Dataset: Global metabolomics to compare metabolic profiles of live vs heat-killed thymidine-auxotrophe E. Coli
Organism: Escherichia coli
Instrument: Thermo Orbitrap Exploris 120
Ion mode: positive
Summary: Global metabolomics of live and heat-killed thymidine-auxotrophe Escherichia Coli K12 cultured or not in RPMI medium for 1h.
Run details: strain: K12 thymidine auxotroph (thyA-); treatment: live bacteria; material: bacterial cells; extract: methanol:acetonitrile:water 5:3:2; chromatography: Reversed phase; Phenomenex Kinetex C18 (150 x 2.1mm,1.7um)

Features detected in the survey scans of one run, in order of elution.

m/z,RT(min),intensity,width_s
152.047,2.72,2.9e4,4
80.948,2.73,1.4e5,15
252.876,2.73,8.3e4,28
208.891,2.73,6.8e4,22
298.862,2.73,5.8e4,16
92.504,2.73,3.7e4,24
101.035,2.73,3.4e5,2
686.440,2.73,5.8e4,12
123.092,2.73,3.9e4,3
129.122,2.73,3.6e4,5
112.023,2.73,3.1e4,4
214.109,2.73,2.9e4,4
222.171,2.73,2.8e4,3
101.071,2.74,5.1e5,5
129.066,2.74,1.3e5,5
174.957,2.74,1.1e5,23
175.098,2.74,9.5e4,5
482.405,2.74,8.5e4,6
133.033,2.74,5.6e4,3
91.008,2.74,4.3e4,9
126.066,2.74,3.3e4,4
130.098,2.74,3.1e4,3
530.839,2.74,2.9e4,13
409.293,2.74,5.1e4,2
108.518,2.74,4.9e4,9
388.851,2.74,4.0e4,25
176.952,2.74,4.0e4,16
664.457,2.74,3.4e4,16
141.066,2.74,3.2e4,2
117.960,2.74,2.9e4,5
110.522,2.74,1.2e5,2
438.379,2.74,9.4e4,4
320.864,2.74,6.4e4,26
350.326,2.74,6.4e4,4
82.945,2.74,5.2e4,9
634.445,2.75,9.0e4,11
443.334,2.75,8.2e4,4
298.882,2.75,4.4e4,23
86.080,2.75,4.3e4,2
306.819,2.75,5.0e4,18
159.969,2.75,4.2e4,4
113.519,2.75,4.0e4,6
206.104,2.75,3.3e4,2
210.171,2.75,3.1e4,5
108.056,2.75,3.1e4,7
247.167,2.75,3.0e4,9
399.308,2.76,7.9e4,4
220.866,2.76,5.7e4,14
753.647,2.76,4.8e4,15
208.119,2.76,3.4e4,10
176.954,2.76,3.3e4,2
666.604,2.76,3.0e4,6
434.837,2.76,2.9e4,20
218.104,2.76,2.8e4,5
186.981,2.76,7.1e5,23
162.907,2.76,2.8e5,23
583.578,2.76,7.6e4,12
143.981,2.76,4.8e4,25
211.946,2.76,4.5e4,28
114.017,2.77,1.0e5,32
394.353,2.77,8.7e4,5
242.848,2.77,7.2e4,19
425.287,2.77,7.1e4,2
420.332,2.77,4.6e4,2
130.522,2.77,3.7e4,12
776.443,2.77,3.7e4,8
355.282,2.77,9.1e4,4
384.836,2.77,3.2e4,9
318.845,2.77,3.0e4,22
211.010,2.77,3.0e4,5
163.907,2.78,4.2e4,23
111.522,2.78,6.1e5,69
100.510,2.78,3.2e5,34
333.300,2.78,2.9e4,3
112.520,2.79,2.7e5,33
554.176,2.79,5.5e5,2
686.474,2.79,4.0e5,11
559.132,2.79,2.4e5,2
703.476,2.79,1.7e5,4
371.101,2.79,1.6e5,2
698.520,2.79,8.4e4,4
582.208,2.79,6.0e4,2
537.149,2.79,5.8e4,2
91.009,2.79,4.3e4,6
132.032,2.79,4.1e4,15
183.988,2.79,3.4e4,8
381.222,2.79,3.2e4,2
91.505,2.79,2.3e5,28
708.456,2.79,1.8e5,7
361.234,2.79,1.1e5,2
383.216,2.79,8.0e4,2
726.552,2.79,3.4e4,2
172.115,2.80,7.9e4,4
152.082,2.80,6.9e4,2
147.067,2.80,4.7e4,2
100.063,2.80,3.5e4,2
187.098,2.80,2.9e4,2
670.468,2.80,1.9e5,4
693.448,2.80,9.3e4,4
240.903,2.80,6.2e4,18
135.079,2.80,4.0e4,2
208.021,2.80,3.8e4,28
130.098,2.80,3.6e4,3
197.103,2.80,3.5e4,3
625.410,2.80,2.9e4,2
642.437,2.81,4.3e5,4
647.392,2.81,1.9e5,3
89.008,2.81,4.8e4,26
101.509,2.81,4.5e4,21
182.962,2.81,4.5e4,21
185.983,2.81,4.1e4,36
125.107,2.81,7.8e4,2
699.524,2.81,4.0e4,4
688.479,2.81,3.4e4,5
256.263,2.82,7.3e5,2
126.103,2.82,5.5e5,2
97.076,2.82,4.9e5,1
140.082,2.82,4.0e5,1
112.087,2.82,3.9e5,2
122.071,2.82,3.3e5,1
136.087,2.82,2.5e5,1
95.061,2.82,1.5e5,2
666.498,2.82,1.3e5,11
175.098,2.82,1.1e5,3
704.481,2.82,7.0e4,3
111.075,2.82,4.9e4,11
134.071,2.82,4.6e4,11
86.060,2.82,4.1e4,3
218.104,2.82,3.3e4,2
183.160,2.82,3.2e4,3
100.014,2.82,5.4e4,7
270.316,2.82,4.7e4,16
243.136,2.82,3.7e4,6
215.104,2.82,3.2e4,2
215.983,2.83,4.2e4,23
90.507,2.83,6.2e5,38
184.002,2.83,8.3e4,27
73.833,2.83,5.9e4,11
167.986,2.83,5.3e4,19
133.033,2.83,5.2e4,5
660.460,2.83,5.0e4,8
113.519,2.83,4.2e4,7
183.988,2.83,3.7e4,3
164.107,2.83,3.4e4,25
113.017,2.83,4.2e5,36
110.522,2.83,1.7e5,9
788.233,2.83,4.0e4,12
140.996,2.84,2.1e5,65
143.959,2.84,1.3e5,65
666.405,2.84,6.4e4,3
195.993,2.84,3.6e4,18
835.400,2.84,3.4e4,12
119.014,2.84,3.3e4,4
304.300,2.84,3.0e4,7
643.329,2.84,1.5e5,4
121.023,2.84,3.7e4,15
881.405,2.84,3.1e4,19
159.067,2.85,3.1e4,3
175.098,2.85,1.2e5,1
834.397,2.85,5.2e4,15
204.175,2.85,3.5e4,16
621.347,2.86,2.1e5,4
113.964,2.86,1.0e5,14
354.932,2.86,4.4e4,25
255.232,2.86,2.9e4,6
221.994,2.86,2.9e4,21
282.279,2.86,4.8e5,2
207.018,2.86,4.2e5,37
140.068,2.86,1.3e5,20
156.991,2.86,1.0e5,27
120.026,2.86,8.4e4,17
161.970,2.86,6.5e4,27
97.515,2.86,4.4e4,9
88.509,2.86,4.2e4,8
224.992,2.86,3.8e4,25
90.009,2.86,3.7e4,9
185.997,2.86,3.6e4,28
178.991,2.86,3.5e4,23
128.144,2.86,2.9e4,9
132.035,2.87,1.7e5,16
209.013,2.87,1.6e5,33
180.990,2.87,4.1e4,18
785.430,2.87,2.9e4,4
165.991,2.87,1.2e5,26
792.430,2.87,8.5e4,19
393.230,2.87,6.7e4,7
194.118,2.87,3.4e4,22
773.275,2.87,3.3e4,3
81.608,2.87,3.1e4,20
168.113,2.87,3.1e4,7
693.615,2.87,3.0e4,13
734.471,2.88,7.5e5,26
870.446,2.88,6.7e4,16
159.969,2.88,6.1e4,9
105.954,2.88,3.9e4,6
282.910,2.88,3.1e4,10
183.988,2.88,3.0e4,4
714.495,2.88,2.5e5,16
549.488,2.88,7.9e4,11
181.014,2.88,6.7e4,23
239.149,2.88,2.9e4,7
735.661,2.88,1.1e5,16
746.427,2.88,7.3e4,11
790.432,2.88,5.2e4,11
242.096,2.88,4.0e4,29
814.416,2.88,3.7e4,13
101.071,2.89,6.3e5,5
122.071,2.89,4.2e5,3
115.964,2.89,5.9e4,16
187.984,2.89,5.4e4,61
794.428,2.89,3.3e4,12
162.090,2.89,3.0e4,7
139.988,2.89,6.5e5,47
372.716,2.89,2.0e5,7
226.012,2.89,1.9e5,66
802.459,2.89,1.4e5,26
188.979,2.89,1.3e5,62
103.087,2.89,1.2e5,2
228.008,2.89,8.3e4,68
205.017,2.89,6.8e4,12
156.113,2.89,4.7e4,9
146.048,2.89,3.8e4,7
116.082,2.89,3.6e4,12
163.991,2.89,2.9e4,8
127.123,2.89,2.9e4,2
76.723,2.90,4.9e5,5
76.835,2.90,2.0e5,17
79.166,2.90,1.3e5,21
736.665,2.90,6.1e4,10
119.528,2.90,5.4e4,22
353.230,2.90,5.2e4,10
414.743,2.90,4.2e4,14
728.464,2.90,4.0e4,5
76.946,2.90,3.7e4,15
172.628,2.90,3.2e4,17
874.389,2.90,3.1e4,9
617.331,2.90,3.0e4,3
354.285,2.90,3.0e4,7
789.233,2.90,2.9e4,2
128.118,2.90,6.0e5,3
87.092,2.90,4.4e5,2
735.475,2.90,3.3e5,24
95.061,2.90,1.7e5,2
115.087,2.90,1.2e5,3
131.082,2.90,1.2e5,3
181.145,2.90,1.0e5,3
394.230,2.90,9.6e4,10
812.415,2.90,8.8e4,15
121.064,2.90,8.2e4,7
232.182,2.90,5.0e4,2
118.528,2.90,4.6e4,20
119.082,2.90,4.4e4,4
144.113,2.90,3.9e4,2
195.160,2.90,3.3e4,7
101.035,2.91,3.8e5,2
373.717,2.91,1.2e5,11
469.329,2.91,4.5e4,6
152.047,2.91,3.5e4,11
163.965,2.91,3.3e4,6
715.498,2.91,5.1e4,10
427.267,2.91,4.4e4,19
79.277,2.91,4.4e4,18
215.125,2.91,3.6e4,38
540.447,2.91,3.3e4,3
343.212,2.91,3.1e4,4
132.531,2.92,5.4e5,52
141.983,2.92,2.6e5,62
880.402,2.92,5.9e4,9
374.714,2.92,4.6e4,11
736.477,2.92,8.2e4,22
447.347,2.92,5.0e4,6
376.319,2.92,4.6e4,2
75.100,2.92,4.4e4,9
382.333,2.92,3.5e4,6
202.109,2.92,1.4e5,4
214.109,2.92,3.8e4,5
668.619,2.92,3.7e4,26
270.146,2.92,2.9e4,6
126.103,2.93,6.1e5,4
128.118,2.93,6.0e5,4
122.071,2.93,4.0e5,6
133.032,2.93,4.3e4,3
190.978,2.93,3.7e4,46
112.051,2.93,3.3e4,5
191.093,2.93,3.3e4,6
152.101,2.93,2.9e4,8
226.180,2.93,7.7e4,2
86.097,2.93,3.1e4,8
120.526,2.93,3.1e4,3
142.991,2.94,8.3e4,63
803.462,2.94,6.6e4,24
311.126,2.94,4.0e4,3
139.123,2.94,3.9e4,16
140.991,2.94,3.4e4,32
284.331,2.94,3.2e4,5
99.512,2.94,7.6e5,28
133.530,2.94,9.5e4,22
112.024,2.94,3.2e4,8
167.129,2.95,2.5e5,5
155.129,2.95,1.7e5,5
200.093,2.95,9.6e4,2
328.321,2.95,8.6e4,3
208.156,2.95,7.2e4,10
233.151,2.95,6.6e4,8
219.135,2.95,6.3e4,2
183.124,2.95,4.8e4,19
740.512,2.95,4.0e4,5
636.424,2.95,3.8e4,6
386.725,2.95,3.8e4,4
214.108,2.95,3.6e4,3
182.140,2.95,3.4e4,6
164.082,2.95,3.0e4,2
178.134,2.95,3.0e4,4
374.218,2.95,5.5e4,4
222.171,2.95,4.1e4,9
183.160,2.95,3.6e4,6
738.638,2.95,3.0e4,5
452.395,2.96,4.0e4,4
727.526,2.96,3.8e4,6
395.228,2.96,3.9e4,9
628.500,2.96,3.7e4,2
732.482,2.97,4.1e4,3
75.100,2.97,3.9e4,5
168.113,2.97,3.2e4,10
211.119,2.97,3.1e4,5
353.121,2.97,3.1e4,3
175.098,2.97,1.4e5,5
113.107,2.97,1.2e5,5
117.066,2.97,5.1e4,5
584.473,2.97,5.1e4,2
126.066,2.97,5.1e4,12
195.123,2.97,4.6e4,44
70.065,2.97,4.3e4,4
577.447,2.97,3.9e4,8
210.171,2.97,3.6e4,5
164.107,2.97,3.5e4,16
249.182,2.97,3.0e4,3
709.459,2.97,2.9e4,3
112.087,2.98,4.4e5,8
87.092,2.98,3.3e5,5
142.061,2.98,3.5e4,5
258.146,2.98,2.9e4,9
114.128,2.98,1.5e5,85
115.050,2.99,1.7e5,5
115.087,2.99,1.1e5,3
540.447,2.99,8.8e4,2
113.519,2.99,4.2e4,7
143.082,2.99,3.8e4,13
100.040,2.99,3.2e4,6
101.071,2.99,5.9e5,6
140.082,2.99,5.4e5,9
101.035,2.99,3.9e5,7
228.196,2.99,1.2e5,2
125.071,2.99,9.3e4,7
408.308,2.99,8.5e4,2
146.048,2.99,4.6e4,5
100.014,2.99,4.2e4,3
226.180,3.00,6.6e4,2
244.191,3.00,6.5e4,2
793.433,3.00,4.4e4,16
108.068,3.00,3.8e4,4
902.384,3.00,3.6e4,20
132.032,3.00,2.9e4,4
496.421,3.00,1.0e5,2
79.726,3.00,3.0e4,13
92.504,3.01,3.8e4,10
97.076,3.01,5.9e5,2
760.487,3.01,1.4e5,21
452.395,3.01,1.1e5,2
114.074,3.01,7.8e4,12
665.012,3.01,5.7e4,4
883.533,3.01,4.7e4,2
133.033,3.01,4.7e4,5
501.376,3.01,3.7e4,2
878.578,3.01,3.5e4,1
738.505,3.02,4.4e5,22
79.614,3.02,8.2e4,19
457.350,3.02,7.6e4,2
184.108,3.02,3.6e4,3
408.368,3.02,1.0e5,2
82.945,3.02,3.9e4,4
693.615,3.02,3.1e4,8
413.324,3.02,8.5e4,2
664.510,3.03,6.0e4,4
343.131,3.03,5.3e4,4
222.135,3.03,3.3e4,4
255.232,3.03,3.0e4,19
666.988,3.03,3.3e4,5
860.416,3.03,3.2e4,15
386.725,3.03,3.1e4,3
642.193,3.03,3.0e4,4
232.156,3.03,3.0e4,7
107.061,3.04,1.1e5,10
369.298,3.04,7.8e4,2
364.342,3.04,6.7e4,2
715.215,3.04,5.3e4,5
133.033,3.04,4.5e4,2
105.954,3.04,3.1e4,8
136.087,3.04,2.8e5,1
175.098,3.04,2.1e5,1
